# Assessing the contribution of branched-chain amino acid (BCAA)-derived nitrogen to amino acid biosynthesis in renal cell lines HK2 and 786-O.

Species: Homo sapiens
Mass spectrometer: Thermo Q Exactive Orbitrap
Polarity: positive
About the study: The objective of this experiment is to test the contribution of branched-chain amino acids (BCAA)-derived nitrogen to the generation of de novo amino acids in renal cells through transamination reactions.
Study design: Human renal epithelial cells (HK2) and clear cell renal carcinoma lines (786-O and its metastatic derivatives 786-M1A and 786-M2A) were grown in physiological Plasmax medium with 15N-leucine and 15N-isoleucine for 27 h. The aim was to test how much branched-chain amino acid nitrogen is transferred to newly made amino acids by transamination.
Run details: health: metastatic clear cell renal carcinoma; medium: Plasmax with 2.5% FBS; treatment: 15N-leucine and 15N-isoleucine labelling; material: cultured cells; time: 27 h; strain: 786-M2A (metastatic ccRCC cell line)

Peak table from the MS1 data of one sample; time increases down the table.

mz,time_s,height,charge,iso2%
98.984,17,6.0e5,-,-
98.984,22,6.2e5,-,-
103.955,31,2.8e5,-,-
187.998,40,9.6e4,-,-
98.984,47,5.8e5,-,-
98.984,52,5.7e5,-,-
237.910,62,2.2e5,-,-
98.984,65,6.1e5,-,-
250.050,79,5.5e5,-,-
275.103,79,1.7e5,-,-
315.157,79,9.0e4,-,-
216.066,80,7.5e5,-,-
193.094,80,3.3e5,-,-
212.084,80,1.6e5,-,-
212.103,80,1.4e5,-,-
337.272,80,1.2e5,-,-
339.288,82,8.9e5,1,-
627.532,82,4.8e5,1,-
475.295,82,4.5e5,-,-
385.272,82,3.5e5,-,-
629.548,82,2.5e5,1,-
577.517,82,2.2e5,-,-
625.517,82,1.6e5,-,-
603.533,83,4.6e5,1,-
605.548,83,2.3e5,-,-
81.392,84,6.9e5,-,-
740.518,84,4.7e5,1,-
704.209,84,3.5e5,-,-
626.213,84,3.1e5,-,-
700.524,84,2.7e5,-,-
538.142,84,1.8e5,-,-
628.191,86,9.8e5,1,41
684.200,86,9.8e5,1,50
690.455,86,7.2e5,1,-
706.451,86,5.7e5,-,-
429.371,86,5.5e5,1,-
618.397,86,5.5e5,-,-
702.209,86,5.4e5,3,-
261.148,86,5.2e5,-,-
728.555,86,4.9e5,1,-
722.508,86,4.7e5,-,-
703.211,86,3.8e5,3,-
682.427,86,3.7e5,-,-
429.238,86,3.7e5,-,-
552.194,86,3.5e5,-,-
745.009,86,3.2e5,-,-
97.820,86,3.1e5,-,-
490.388,86,3.1e5,-,-
478.176,86,3.0e5,-,-
660.414,86,2.8e5,-,-
700.483,86,2.8e5,-,-
714.502,86,2.7e5,-,-
726.454,86,2.7e5,-,-
464.372,86,2.5e5,-,-
584.398,86,2.3e5,-,-
722.995,86,1.9e5,-,-
480.351,86,1.6e5,-,-
746.481,86,1.5e5,-,-
653.424,87,1.2e6,2,-
480.155,87,1.1e6,1,23
422.325,87,1.1e6,1,-
463.129,87,1.0e6,1,31
392.184,87,9.4e5,1,-
742.571,87,9.2e5,1,-
167.033,87,8.9e5,-,-
121.028,87,7.1e5,-,-
742.488,87,6.7e5,1,-
452.321,87,6.6e5,-,-
654.440,87,6.5e5,-,-
587.385,87,6.1e5,2,-
698.463,87,5.9e5,-,-
565.372,87,5.5e5,2,-
449.336,87,5.2e5,-,-
645.427,87,4.6e5,-,-
436.341,87,4.6e5,-,-
540.372,87,4.2e5,-,-
468.315,87,4.0e5,-,-
445.118,87,3.8e5,-,-
623.414,87,3.7e5,-,-
690.504,87,3.6e5,-,-
570.455,87,3.4e5,-,-
711.466,87,3.3e5,-,-
543.360,87,3.1e5,-,-
375.158,87,3.1e5,-,-
688.523,87,3.1e5,-,-
490.328,87,3.0e5,-,-
616.389,87,3.0e5,-,-
669.420,87,2.9e5,-,-
403.231,87,2.9e5,-,-
572.362,87,2.6e5,-,-
446.302,87,2.6e5,-,-
436.325,87,2.5e5,-,-
403.126,87,2.3e5,-,-
556.440,87,2.3e5,-,-
656.454,87,2.1e5,-,-
501.342,87,2.0e5,-,-
478.351,87,1.8e5,-,-
748.466,87,1.8e5,-,-
716.519,88,1.1e6,1,-
631.412,88,1.0e6,2,-
675.437,88,1.0e6,2,-
741.476,88,9.9e5,2,-
702.502,88,9.7e5,1,-
184.073,88,9.3e5,-,-
609.398,88,9.0e5,2,-
482.367,88,8.9e5,-,-
81.505,88,6.8e5,-,-
113.132,88,6.6e5,-,-
690.540,88,6.4e5,1,-
406.137,88,6.1e5,-,-
81.504,88,6.1e5,-,-
328.211,88,5.9e5,-,-
378.320,88,5.8e5,-,-
526.393,88,5.3e5,-,-
689.454,88,5.0e5,-,-
482.403,88,5.0e5,-,-
422.310,88,4.9e5,-,-
733.482,88,4.6e5,2,-
526.429,88,4.6e5,-,-
740.554,88,4.5e5,-,-
570.419,88,4.5e5,-,-
454.291,88,4.4e5,-,-
714.539,88,4.3e5,-,-
431.351,88,4.2e5,-,-
466.337,88,4.2e5,-,-
81.170,88,4.2e5,-,-
692.554,88,4.0e5,-,-
667.442,88,3.8e5,2,-
512.341,88,3.7e5,-,-
81.169,88,3.6e5,-,-
124.999,88,3.6e5,-,-
610.414,88,3.4e5,-,-
710.530,88,3.3e5,-,-
573.706,88,3.3e5,-,-
727.459,88,3.1e5,-,-
311.185,88,3.1e5,-,-
666.505,88,2.9e5,-,-
510.362,88,2.9e5,-,-
406.351,88,2.8e5,-,-
729.588,88,2.7e5,-,-
614.481,88,2.7e5,-,-
614.445,88,2.7e5,-,-
450.340,88,2.5e5,-,-
420.152,88,2.4e5,-,-
672.449,88,2.3e5,-,-
625.393,88,2.2e5,-,-
183.137,88,2.1e5,-,-
253.085,88,1.8e5,-,-
676.451,90,9.4e5,1,-
408.294,90,9.1e5,-,-
364.268,90,5.8e5,-,-
692.519,90,5.8e5,1,-
333.262,90,5.7e5,-,-
422.346,90,5.1e5,-,-
378.283,90,4.6e5,-,-
731.602,90,4.5e5,-,-
466.372,90,3.9e5,-,-
255.231,90,3.4e5,-,-
638.402,90,3.4e5,2,-
661.420,90,3.4e5,-,-
738.538,90,2.9e5,-,-
450.377,90,2.8e5,-,-
336.309,90,2.7e5,-,-
328.320,90,2.6e5,-,-
594.376,90,2.6e5,-,-
299.257,90,2.6e5,-,-
713.445,90,2.5e5,-,-
658.507,90,1.8e5,-,-
417.335,91,8.0e5,1,-
272.185,91,7.9e5,-,-
554.286,91,6.3e5,-,-
689.556,91,6.3e5,-,-
380.190,91,5.8e5,-,-
726.500,91,5.6e5,1,-
678.468,91,5.3e5,-,-
326.304,91,4.9e5,-,-
376.189,91,4.3e5,-,-
341.152,91,4.2e5,-,-
289.236,91,4.0e5,-,-
327.173,91,3.9e5,-,-
231.158,91,3.8e5,-,-
332.118,91,3.7e5,-,-
468.388,91,3.3e5,-,-
366.284,91,3.1e5,-,-
319.174,91,3.1e5,-,-
662.437,91,3.0e5,-,-
717.588,91,2.9e5,-,-
221.116,91,2.7e5,-,-
699.469,91,2.5e5,-,-
293.174,91,2.5e5,-,-
306.263,91,2.5e5,-,-
669.920,91,2.3e5,-,-
446.273,92,1.1e6,-,-
395.241,92,9.4e5,-,-
530.283,92,8.3e5,1,-
255.158,92,8.2e5,-,-
236.112,92,6.5e5,-,-
159.065,92,5.5e5,-,-
277.179,92,5.3e5,-,-
518.257,92,4.5e5,-,-
635.370,92,3.9e5,2,-
508.302,92,3.8e5,-,-
427.231,92,3.7e5,-,-
205.085,92,3.7e5,-,-
335.163,92,3.6e5,-,-
171.137,92,3.4e5,-,-
556.301,92,3.3e5,-,-
440.280,92,3.3e5,-,-
382.278,92,3.0e5,-,-
554.326,92,2.9e5,-,-
338.252,92,2.8e5,-,-
379.247,92,2.8e5,-,-
327.137,92,2.7e5,-,-
500.321,92,2.7e5,-,-
526.312,92,2.6e5,-,-
648.419,92,2.5e5,-,-
636.421,92,2.5e5,-,-
415.318,92,2.3e5,-,-
343.168,94,9.6e5,1,-
550.349,94,8.3e5,1,-
694.419,94,8.0e5,2,-
435.234,94,7.4e5,-,-
259.168,94,7.3e5,-,-
526.291,94,7.1e5,1,-
323.184,94,6.1e5,-,-
716.433,94,5.9e5,2,-
451.229,94,5.5e5,-,-
421.258,94,5.4e5,2,-
343.132,94,5.3e5,-,-
738.443,94,4.4e5,2,-
444.258,94,4.3e5,-,-
613.357,94,3.9e5,2,-
591.344,94,3.8e5,-,-
399.324,94,3.7e5,-,-
522.318,94,3.7e5,-,-
572.332,94,3.6e5,-,-
431.093,94,3.5e5,-,-
462.268,94,3.5e5,-,-
598.352,94,3.4e5,-,-
249.184,94,3.3e5,-,-
634.405,94,3.2e5,-,-
209.095,94,2.9e5,-,-
488.287,94,2.8e5,-,-
588.320,94,2.7e5,-,-
679.395,94,2.5e5,-,-
576.340,94,2.5e5,-,-
510.300,94,2.5e5,-,-
428.262,94,2.4e5,-,-
280.262,94,2.4e5,-,-
409.220,94,2.2e5,-,-
195.137,94,2.0e5,-,-
428.299,94,1.9e5,-,-
502.291,95,1.1e6,-,-
736.429,95,1.0e6,1,-
163.075,95,1.0e6,-,-
98.984,95,9.2e5,-,-
503.293,95,7.5e5,2,-
399.245,95,6.3e5,2,-
377.232,95,6.1e5,-,-
416.247,95,6.0e5,-,-
209.153,95,5.5e5,-,-
528.307,95,5.2e5,-,-
652.409,95,5.1e5,-,-
547.317,95,5.1e5,2,-
569.330,95,4.4e5,-,-
155.046,95,4.3e5,-,-
313.157,95,4.3e5,-,-
225.148,95,3.9e5,-,-
500.268,95,3.8e5,-,-
101.059,95,3.8e5,-,-
105.070,95,3.7e5,-,-
443.271,95,3.6e5,-,-
568.338,95,3.6e5,-,-
456.242,95,3.5e5,-,-
235.153,95,3.5e5,-,-
725.555,95,3.1e5,-,-
696.436,95,3.1e5,-,-
544.295,95,3.0e5,-,-
570.354,95,3.0e5,-,-
465.284,95,3.0e5,-,-
524.334,95,3.0e5,-,-
181.122,95,1.7e5,-,-
496.302,96,1.0e6,2,-
158.153,96,1.0e6,-,-
436.354,96,9.8e5,-,-
608.385,96,9.2e5,-,-
372.221,96,9.0e5,-,-
207.158,96,8.6e5,-,-
192.138,96,8.1e5,-,-
480.307,96,8.0e5,-,-
474.290,96,7.9e5,2,-
239.127,96,7.5e5,-,-
481.279,96,5.3e5,-,-
117.069,96,5.2e5,-,-
525.305,96,5.2e5,-,-
312.181,96,4.6e5,-,-
506.359,96,4.5e5,-,-
459.265,96,4.3e5,-,-
325.157,96,4.1e5,-,-
426.356,96,4.1e5,-,-
546.353,96,4.0e5,-,-
412.216,96,4.0e5,-,-
105.033,96,3.4e5,-,-
428.372,96,3.4e5,-,-
438.296,96,3.4e5,-,-
342.175,96,3.3e5,-,-
460.273,96,3.2e5,-,-
118.065,96,3.1e5,-,-
191.163,96,3.0e5,-,-
204.105,96,3.0e5,-,-
221.138,96,2.9e5,-,-
228.195,96,2.0e5,-,-
149.059,96,2.0e5,-,-
564.357,97,1.0e6,-,-
316.176,97,9.8e5,-,-
574.304,97,7.5e5,-,-
544.337,97,6.5e5,-,-
172.133,97,6.2e5,-,-
346.187,97,5.9e5,-,-
618.330,97,4.8e5,-,-
193.101,97,4.7e5,-,-
244.190,97,4.6e5,-,-
662.357,97,3.8e5,-,-
398.325,97,3.7e5,-,-
399.357,97,3.5e5,-,-
482.322,97,3.0e5,-,-
331.175,97,2.9e5,-,-
437.252,97,2.9e5,-,-
191.127,97,2.7e5,-,-
172.169,97,2.7e5,-,-
221.095,97,2.5e5,-,-
353.156,97,1.9e5,-,-
544.258,97,1.9e5,-,-
400.341,97,1.8e5,-,-
452.276,99,6.7e5,2,-
494.322,99,6.7e5,1,-
490.284,99,4.9e5,-,-
363.176,99,4.4e5,-,-
493.375,99,4.4e5,-,-
430.263,99,4.2e5,-,-
226.179,99,4.0e5,-,-
532.295,99,3.1e5,-,-
153.090,99,2.1e5,-,-
408.322,100,8.8e5,-,-
491.359,100,7.5e5,-,-
247.110,100,7.4e5,-,-
452.310,100,5.7e5,-,-
432.322,100,3.4e5,-,-
223.117,100,2.8e5,-,-
666.388,100,2.2e5,-,-
446.258,101,8.6e5,-,-
327.200,101,8.0e5,-,-
486.253,101,7.5e5,-,-
179.127,101,6.5e5,-,-
416.335,101,5.4e5,-,-
371.325,101,4.7e5,-,-
167.106,101,4.2e5,-,-
288.288,101,4.1e5,-,-
371.226,101,3.7e5,-,-
239.174,101,3.4e5,-,-
147.114,101,3.0e5,-,-
210.169,101,2.8e5,-,-
155.106,101,2.6e5,-,-
370.294,101,2.4e5,-,-
622.362,101,2.3e5,-,-
256.165,101,2.0e5,-,-
146.117,101,1.9e5,-,-
367.195,103,6.6e5,-,-
165.112,103,6.5e5,-,-
180.101,103,4.2e5,-,-
534.310,103,3.7e5,-,-
578.336,103,3.4e5,-,-
313.175,103,3.0e5,-,-
488.269,103,2.7e5,-,-
183.101,103,2.7e5,-,-
167.154,103,2.6e5,-,-
592.315,103,2.6e5,-,-
399.344,103,2.6e5,-,-
636.341,103,1.9e5,-,-
372.185,104,1.1e6,-,-
240.142,104,9.2e5,-,-
323.169,104,8.4e5,-,-
235.117,104,8.0e5,-,-
416.211,104,7.7e5,-,-
159.047,104,7.4e5,-,-
442.227,104,7.0e5,-,-
297.153,104,6.8e5,-,-
284.133,104,6.5e5,-,-
460.237,104,5.3e5,-,-
398.201,104,5.0e5,-,-
330.211,104,4.0e5,-,-
365.276,104,3.8e5,-,-
174.112,104,3.7e5,-,-
261.130,104,3.7e5,-,-
504.263,104,3.5e5,-,-
354.175,104,3.5e5,-,-
177.112,104,3.4e5,-,-
275.110,104,3.4e5,-,-
133.085,104,3.3e5,-,-
548.289,104,2.9e5,-,-
